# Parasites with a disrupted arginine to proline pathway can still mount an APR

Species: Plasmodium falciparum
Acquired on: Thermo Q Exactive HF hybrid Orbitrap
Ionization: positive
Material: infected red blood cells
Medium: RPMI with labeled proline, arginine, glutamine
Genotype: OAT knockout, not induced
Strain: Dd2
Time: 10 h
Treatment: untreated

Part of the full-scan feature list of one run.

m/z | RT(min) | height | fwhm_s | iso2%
132.077 | 8.55 | 6.6e6 | 2 | -
104.107 | 8.59 | 1.2e7 | 1 | -
186.221 | 8.61 | 1.1e7 | 11 | -
104.107 | 8.63 | 9.0e6 | 1 | -
104.107 | 8.64 | 8.5e6 | 1 | -
196.170 | 8.68 | 4.1e6 | 39 | -
104.107 | 8.69 | 6.1e6 | 1 | -
104.107 | 8.70 | 6.9e6 | 4 | -
214.089 | 8.73 | 3.0e7 | 11 | -
151.035 | 8.74 | 5.7e6 | 2 | -
186.222 | 8.76 | 9.9e6 | 2 | -
151.035 | 8.77 | 9.6e6 | 2 | 14
110.009 | 8.78 | 4.5e6 | 1 | -
110.009 | 8.79 | 4.9e6 | 3 | -
214.089 | 8.80 | 2.8e7 | 1 | -
151.035 | 8.81 | 8.8e6 | 4 | -
186.222 | 8.83 | 9.7e6 | 2 | -
204.123 | 8.83 | 6.1e6 | 2 | -
151.035 | 8.84 | 7.9e6 | 1 | -
186.221 | 8.88 | 1.1e7 | 13 | -
151.035 | 8.88 | 6.4e6 | 5 | -
125.986 | 8.91 | 6.0e6 | 1 | -
146.117 | 8.93 | 7.8e6 | 4 | -
125.986 | 8.94 | 9.4e6 | 1 | -
118.086 | 8.96 | 5.5e6 | 2 | -
214.089 | 8.98 | 3.2e7 | 14 | -
118.086 | 8.99 | 1.0e7 | 3 | -
125.986 | 9.00 | 1.1e7 | 1 | -
162.112 | 9.00 | 7.0e6 | 4 | -
118.086 | 9.01 | 1.2e7 | 2 | -
125.986 | 9.02 | 1.1e7 | 1 | -
118.086 | 9.04 | 1.4e7 | 2 | -
125.986 | 9.04 | 1.1e7 | 2 | -
167.013 | 9.05 | 5.7e6 | 9 | -
198.185 | 9.05 | 5.7e6 | 70 | -
118.086 | 9.06 | 1.5e7 | 2 | -
131.118 | 9.08 | 1.0e7 | 3 | -
186.221 | 9.08 | 1.0e7 | 3 | -
125.986 | 9.10 | 1.1e7 | 2 | -
131.118 | 9.10 | 9.9e6 | 3 | -
214.089 | 9.12 | 3.2e7 | 15 | -
118.086 | 9.13 | 2.7e7 | 2 | -
186.221 | 9.14 | 1.1e7 | 12 | -
118.086 | 9.15 | 3.0e7 | 4 | -
125.986 | 9.16 | 1.0e7 | 3 | -
118.086 | 9.18 | 2.1e7 | 2 | -
125.986 | 9.20 | 8.0e6 | 1 | -
125.986 | 9.25 | 7.1e6 | 2 | -
118.086 | 9.25 | 5.6e6 | 1 | -
118.086 | 9.26 | 4.9e6 | 2 | -
125.986 | 9.27 | 6.9e6 | 1 | -
125.986 | 9.28 | 6.4e6 | 2 | -
198.185 | 9.30 | 5.6e6 | 4 | -
125.986 | 9.31 | 6.1e6 | 4 | -
196.169 | 9.31 | 4.1e6 | 19 | -
214.089 | 9.32 | 3.6e7 | 1 | -
178.123 | 9.33 | 6.9e6 | 2 | -
198.185 | 9.33 | 5.9e6 | 4 | -
214.089 | 9.34 | 3.0e7 | 1 | -
177.119 | 9.35 | 1.4e8 | 6 | -
175.119 | 9.35 | 2.5e7 | 5 | 4
186.221 | 9.35 | 1.1e7 | 14 | -
178.122 | 9.35 | 7.8e6 | 3 | -
144.102 | 9.37 | 5.5e6 | 2 | -
144.102 | 9.39 | 6.7e6 | 3 | -
198.185 | 9.40 | 5.7e6 | 4 | -
135.097 | 9.41 | 8.2e6 | 1 | -
133.097 | 9.41 | 6.6e6 | 1 | -
118.071 | 9.41 | 5.7e6 | 1 | -
116.071 | 9.42 | 1.5e7 | 1 | -
133.097 | 9.42 | 2.1e7 | 1 | -
116.071 | 9.44 | 2.5e7 | 1 | -
117.087 | 9.44 | 1.7e7 | 1 | -
115.087 | 9.44 | 9.5e6 | 2 | -
135.097 | 9.45 | 9.2e7 | 2 | -
133.097 | 9.45 | 4.7e7 | 2 | 1
118.071 | 9.45 | 6.2e7 | 2 | -
116.071 | 9.45 | 3.4e7 | 4 | -
175.119 | 9.45 | 9.4e6 | 3 | -
157.079 | 9.45 | 4.9e6 | 3 | -
133.097 | 9.45 | 4.1e7 | 1 | 2
117.074 | 9.45 | 6.2e6 | 1 | 1
135.097 | 9.46 | 9.2e7 | 2 | -
118.071 | 9.46 | 6.0e7 | 2 | -
117.074 | 9.46 | 6.2e6 | 2 | 44
133.097 | 9.47 | 4.5e7 | 2 | 2
134.100 | 9.47 | 4.1e6 | 2 | -
118.071 | 9.48 | 4.5e7 | 2 | 1
72.081 | 9.48 | 9.3e6 | 1 | -
89.107 | 9.48 | 4.4e6 | 1 | -
117.074 | 9.49 | 4.4e6 | 2 | 43
135.097 | 9.49 | 5.5e7 | 2 | -
118.071 | 9.49 | 3.1e7 | 2 | -
117.087 | 9.49 | 1.5e7 | 3 | -
89.107 | 9.49 | 7.4e6 | 1 | -
198.185 | 9.49 | 5.6e6 | 4 | -
133.097 | 9.50 | 2.7e7 | 2 | -
72.081 | 9.50 | 1.8e7 | 1 | -
72.081 | 9.51 | 2.2e7 | 2 | -
89.107 | 9.51 | 1.2e7 | 2 | -
147.113 | 9.51 | 2.3e7 | 1 | -
72.081 | 9.52 | 2.6e7 | 2 | -
72.081 | 9.52 | 2.9e7 | 1 | -
175.119 | 9.52 | 4.7e6 | 3 | -
130.086 | 9.52 | 2.7e7 | 2 | -
118.071 | 9.52 | 2.5e7 | 4 | -
169.094 | 9.52 | 6.9e6 | 1 | -
147.113 | 9.53 | 1.2e8 | 1 | -
214.089 | 9.53 | 3.7e7 | 39 | -
72.081 | 9.54 | 3.1e7 | 2 | -
89.107 | 9.54 | 1.5e7 | 4 | -
130.086 | 9.54 | 6.0e7 | 2 | -
84.081 | 9.54 | 1.3e7 | 1 | -
116.071 | 9.54 | 1.3e7 | 6 | 1
117.087 | 9.54 | 6.3e6 | 4 | -
131.089 | 9.54 | 4.4e6 | 1 | -
130.086 | 9.55 | 7.9e7 | 2 | -
169.095 | 9.55 | 1.9e7 | 2 | -
147.112 | 9.56 | 2.8e8 | 2 | -
72.081 | 9.56 | 3.1e7 | 4 | -
84.081 | 9.56 | 1.7e7 | 1 | -
133.097 | 9.56 | 1.2e7 | 5 | -
131.090 | 9.56 | 5.9e6 | 4 | -
191.076 | 9.56 | 5.0e6 | 4 | -
129.102 | 9.56 | 4.9e6 | 5 | -
147.113 | 9.57 | 2.8e8 | 3 | -
130.086 | 9.57 | 8.5e7 | 2 | -
169.095 | 9.57 | 2.3e7 | 3 | -
84.081 | 9.57 | 1.6e7 | 3 | -
135.097 | 9.58 | 2.2e7 | 5 | -
148.116 | 9.58 | 1.9e7 | 5 | -
118.071 | 9.59 | 1.1e7 | 1 | -
130.086 | 9.60 | 5.9e7 | 2 | -
147.113 | 9.61 | 1.7e8 | 2 | -
72.081 | 9.62 | 1.8e7 | 3 | -
89.107 | 9.63 | 6.2e6 | 1 | -
130.086 | 9.63 | 2.4e7 | 2 | -
72.081 | 9.63 | 1.1e7 | 1 | -
72.081 | 9.65 | 1.1e7 | 2 | -
72.081 | 9.66 | 9.4e6 | 1 | -
72.081 | 9.67 | 9.7e6 | 1 | -
72.081 | 9.67 | 9.4e6 | 1 | -
147.113 | 9.68 | 3.4e7 | 3 | -
72.081 | 9.69 | 7.9e6 | 1 | -
72.081 | 9.70 | 8.3e6 | 4 | -
130.086 | 9.70 | 4.2e6 | 2 | -
147.113 | 9.72 | 1.2e7 | 2 | -
147.113 | 9.74 | 7.7e6 | 1 | -
72.081 | 9.75 | 6.6e6 | 2 | -
147.113 | 9.75 | 9.0e6 | 3 | -
198.185 | 9.75 | 6.0e6 | 19 | -
177.119 | 9.75 | 5.2e6 | 2 | -
72.081 | 9.76 | 6.0e6 | 2 | -
72.081 | 9.77 | 5.5e6 | 1 | -
122.071 | 9.78 | 5.0e6 | 1 | -
265.111 | 9.81 | 6.0e7 | 5 | 5
122.071 | 9.81 | 8.9e6 | 2 | -
122.071 | 9.82 | 9.6e6 | 6 | -
72.081 | 9.84 | 4.4e6 | 3 | -
174.160 | 9.87 | 4.1e6 | 6 | -
188.176 | 9.89 | 6.6e6 | 2 | -
203.150 | 9.89 | 1.0e7 | 2 | -
186.221 | 9.91 | 1.1e7 | 26 | -
203.150 | 9.92 | 1.7e7 | 4 | 3
196.170 | 9.93 | 4.4e6 | 65 | -
188.176 | 9.97 | 7.2e6 | 6 | -
198.185 | 10.01 | 6.0e6 | 22 | -
186.221 | 10.16 | 1.2e7 | 17 | -
214.089 | 10.22 | 3.6e7 | 17 | -
186.221 | 10.32 | 1.1e7 | 6 | -
214.089 | 10.40 | 3.5e7 | 11 | -
186.221 | 10.43 | 1.1e7 | 4 | -
198.185 | 10.43 | 5.9e6 | 19 | -
186.221 | 10.47 | 1.1e7 | 2 | -
214.089 | 10.50 | 3.5e7 | 7 | -
214.089 | 10.59 | 3.5e7 | 4 | -
146.165 | 10.61 | 4.1e7 | 1 | -
146.165 | 10.62 | 7.1e7 | 1 | -
258.110 | 10.62 | 5.8e6 | 5 | 1
147.168 | 10.64 | 8.2e6 | 1 | -
186.222 | 10.64 | 1.1e7 | 4 | -
129.139 | 10.64 | 6.2e6 | 2 | -
146.165 | 10.68 | 1.3e8 | 2 | -
129.139 | 10.68 | 7.3e6 | 5 | -
146.165 | 10.74 | 1.2e8 | 4 | -
198.185 | 10.75 | 6.1e6 | 35 | -
129.139 | 10.75 | 6.3e6 | 1 | -
196.170 | 10.75 | 4.5e6 | 28 | -
186.222 | 10.77 | 1.2e7 | 13 | -
147.168 | 10.78 | 8.3e6 | 2 | -
214.089 | 10.79 | 4.2e7 | 13 | -
146.165 | 10.82 | 9.8e7 | 5 | -
129.139 | 10.87 | 5.3e6 | 3 | -
146.165 | 10.88 | 9.2e7 | 3 | -
129.139 | 10.93 | 4.9e6 | 3 | -
147.169 | 10.96 | 6.2e6 | 2 | -
129.139 | 10.98 | 5.2e6 | 2 | -
146.165 | 10.99 | 8.7e7 | 2 | -
129.139 | 11.00 | 4.8e6 | 2 | -
214.089 | 11.02 | 4.1e7 | 12 | -
146.165 | 11.04 | 8.2e7 | 1 | -
146.165 | 11.05 | 8.6e7 | 2 | -
186.222 | 11.05 | 1.2e7 | 13 | -
147.168 | 11.07 | 6.6e6 | 4 | -
146.165 | 11.09 | 8.2e7 | 3 | -
198.185 | 11.11 | 5.9e6 | 3 | -
242.641 | 11.13 | 4.6e6 | 6 | -
147.168 | 11.18 | 5.9e6 | 8 | -
146.165 | 11.22 | 7.1e7 | 3 | -
184.073 | 11.25 | 2.1e8 | 6 | 1
367.138 | 11.25 | 1.3e7 | 9 | 2
206.055 | 11.25 | 9.5e6 | 5 | -
214.089 | 11.27 | 4.2e7 | 13 | -
146.165 | 11.28 | 6.3e7 | 2 | -
206.055 | 11.28 | 9.0e6 | 1 | -
206.055 | 11.29 | 8.7e6 | 1 | -
184.073 | 11.30 | 1.9e8 | 2 | -
214.089 | 11.30 | 3.1e7 | 1 | -
146.165 | 11.30 | 6.2e7 | 1 | -
214.089 | 11.31 | 4.4e7 | 1 | -
206.055 | 11.32 | 8.7e6 | 3 | -
146.165 | 11.33 | 6.4e7 | 1 | -
198.185 | 11.33 | 5.9e6 | 16 | -
146.165 | 11.34 | 6.5e7 | 5 | -
214.089 | 11.36 | 4.2e7 | 7 | -
206.055 | 11.37 | 7.0e6 | 3 | -
189.160 | 11.39 | 4.2e7 | 6 | -
184.073 | 11.41 | 1.1e8 | 2 | -
206.055 | 11.43 | 4.7e6 | 2 | -
184.073 | 11.44 | 9.8e7 | 1 | -
206.055 | 11.44 | 4.2e6 | 1 | -
146.165 | 11.45 | 6.6e7 | 3 | -
214.089 | 11.45 | 3.7e7 | 1 | -
185.077 | 11.46 | 5.1e6 | 1 | -
186.221 | 11.46 | 1.3e7 | 20 | 1
206.055 | 11.46 | 4.2e6 | 2 | -
146.165 | 11.47 | 6.3e7 | 1 | -
214.089 | 11.48 | 4.2e7 | 4 | -
184.073 | 11.53 | 5.6e7 | 2 | -
146.165 | 11.55 | 6.4e7 | 3 | -
214.089 | 11.57 | 4.5e7 | 5 | 4
146.165 | 11.58 | 6.1e7 | 2 | -
179.128 | 11.58 | 1.6e7 | 6 | -
357.249 | 11.59 | 7.2e6 | 6 | -
147.169 | 11.61 | 4.1e6 | 1 | -
184.073 | 11.62 | 3.5e7 | 2 | -
184.073 | 11.64 | 3.4e7 | 2 | -
146.165 | 11.66 | 5.8e7 | 4 | -
146.165 | 11.73 | 5.3e7 | 3 | -
146.165 | 11.75 | 5.0e7 | 1 | -
146.165 | 11.77 | 5.5e7 | 2 | -
184.073 | 11.77 | 2.0e7 | 10 | -
198.185 | 11.77 | 6.2e6 | 151 | -
196.170 | 11.77 | 4.3e6 | 47 | -
186.221 | 11.77 | 1.3e7 | 11 | -
214.089 | 11.81 | 4.8e7 | 13 | -
214.089 | 11.86 | 4.2e7 | 3 | -
146.165 | 11.87 | 5.0e7 | 1 | -
146.165 | 11.88 | 4.8e7 | 2 | -
186.221 | 11.88 | 1.2e7 | 4 | -
146.165 | 11.90 | 4.9e7 | 5 | -
146.165 | 11.90 | 4.8e7 | 1 | -
146.165 | 11.99 | 4.6e7 | 4 | -
184.073 | 12.01 | 7.4e6 | 14 | -
214.089 | 12.04 | 4.4e7 | 13 | -
146.165 | 12.06 | 4.2e7 | 3 | -
146.165 | 12.10 | 4.2e7 | 6 | -
196.170 | 12.11 | 4.2e6 | 9 | -
146.165 | 12.18 | 3.9e7 | 3 | -
146.165 | 12.22 | 3.6e7 | 4 | -
146.165 | 12.31 | 3.6e7 | 3 | -
186.222 | 12.31 | 1.2e7 | 21 | -
146.165 | 12.33 | 3.5e7 | 4 | -
146.165 | 12.41 | 3.1e7 | 4 | -
146.165 | 12.45 | 3.0e7 | 4 | -
146.165 | 12.51 | 3.0e7 | 5 | -
146.165 | 12.58 | 3.0e7 | 5 | -
186.222 | 12.58 | 1.3e7 | 11 | -
196.170 | 12.58 | 4.4e6 | 38 | -
146.165 | 12.68 | 2.7e7 | 2 | -
186.222 | 12.68 | 1.3e7 | 12 | -
146.165 | 12.70 | 2.5e7 | 1 | -
146.165 | 12.76 | 2.3e7 | 1 | -
146.165 | 12.79 | 2.3e7 | 4 | -
186.221 | 12.89 | 1.2e7 | 8 | -
146.165 | 12.89 | 2.3e7 | 3 | -
146.165 | 12.94 | 2.2e7 | 4 | -
146.165 | 13.06 | 2.0e7 | 4 | -
146.165 | 13.12 | 1.8e7 | 3 | -
146.165 | 13.14 | 1.8e7 | 2 | -
146.165 | 13.19 | 1.7e7 | 2 | -
146.165 | 13.20 | 1.8e7 | 1 | -
186.222 | 13.25 | 1.3e7 | 19 | -
186.222 | 13.31 | 1.3e7 | 3 | -
146.165 | 13.36 | 1.4e7 | 2 | -
196.170 | 13.36 | 4.3e6 | 95 | -
146.165 | 13.37 | 1.5e7 | 2 | -
146.165 | 13.45 | 1.4e7 | 3 | -
186.221 | 13.45 | 1.3e7 | 9 | -
146.165 | 13.47 | 1.3e7 | 2 | -
186.221 | 13.51 | 1.4e7 | 7 | -
146.165 | 13.56 | 1.2e7 | 2 | -
146.165 | 13.60 | 1.2e7 | 3 | -
186.222 | 13.69 | 1.4e7 | 11 | -
146.165 | 13.72 | 1.0e7 | 1 | -
146.165 | 13.76 | 1.0e7 | 2 | -
146.165 | 13.79 | 1.0e7 | 2 | -
214.089 | 13.81 | 5.1e7 | 119 | -
146.165 | 13.89 | 9.2e6 | 2 | -
146.165 | 13.92 | 9.6e6 | 1 | -
146.165 | 13.98 | 9.2e6 | 3 | -
146.165 | 14.01 | 7.1e6 | 1 | -
186.221 | 14.02 | 1.4e7 | 14 | -
186.221 | 14.04 | 1.3e7 | 3 | -
146.165 | 14.14 | 8.0e6 | 2 | -
146.165 | 14.17 | 7.9e6 | 2 | -
186.221 | 14.21 | 1.4e7 | 8 | -
146.165 | 14.21 | 8.3e6 | 4 | -
214.089 | 14.22 | 5.0e7 | 22 | -
146.165 | 14.26 | 7.9e6 | 4 | -
146.165 | 14.32 | 8.1e6 | 2 | -
146.165 | 14.35 | 7.2e6 | 5 | -
186.222 | 14.44 | 1.4e7 | 14 | -
146.165 | 14.45 | 7.0e6 | 1 | -
146.165 | 14.47 | 6.9e6 | 2 | -
186.222 | 14.50 | 1.5e7 | 6 | -
146.165 | 14.50 | 7.0e6 | 3 | -
146.165 | 14.56 | 6.7e6 | 2 | -
214.089 | 14.56 | 4.9e7 | 8 | -
186.222 | 14.56 | 1.4e7 | 2 | -
146.165 | 14.59 | 7.2e6 | 2 | -
146.165 | 14.70 | 6.3e6 | 4 | -
186.222 | 14.72 | 1.4e7 | 14 | -
146.165 | 14.73 | 6.5e6 | 4 | -
146.165 | 14.82 | 6.1e6 | 1 | -
198.185 | 14.87 | 6.0e6 | 95 | -
196.170 | 14.87 | 4.2e6 | 49 | -
146.165 | 14.88 | 6.0e6 | 3 | -
146.165 | 14.91 | 5.8e6 | 4 | -
186.222 | 14.92 | 1.4e7 | 28 | -
146.165 | 14.99 | 5.2e6 | 2 | -
146.165 | 15.06 | 5.4e6 | 6 | -
146.165 | 15.14 | 5.0e6 | 3 | -
146.165 | 15.19 | 5.0e6 | 4 | -
186.221 | 15.31 | 1.4e7 | 13 | -
146.165 | 15.31 | 5.0e6 | 3 | -
146.165 | 15.32 | 4.1e6 | 2 | -
146.165 | 15.34 | 4.8e6 | 5 | -
146.165 | 15.44 | 4.4e6 | 4 | -
146.165 | 15.51 | 4.2e6 | 1 | -
146.165 | 15.52 | 4.7e6 | 2 | -
146.165 | 15.58 | 4.3e6 | 2 | -
146.165 | 15.65 | 4.5e6 | 4 | -
146.165 | 15.66 | 4.2e6 | 1 | -
186.221 | 15.77 | 1.4e7 | 24 | -
146.165 | 15.77 | 4.3e6 | 4 | -
198.185 | 15.78 | 5.9e6 | 18 | -
186.221 | 15.94 | 1.3e7 | 4 | -
186.222 | 15.97 | 1.3e7 | 2 | -
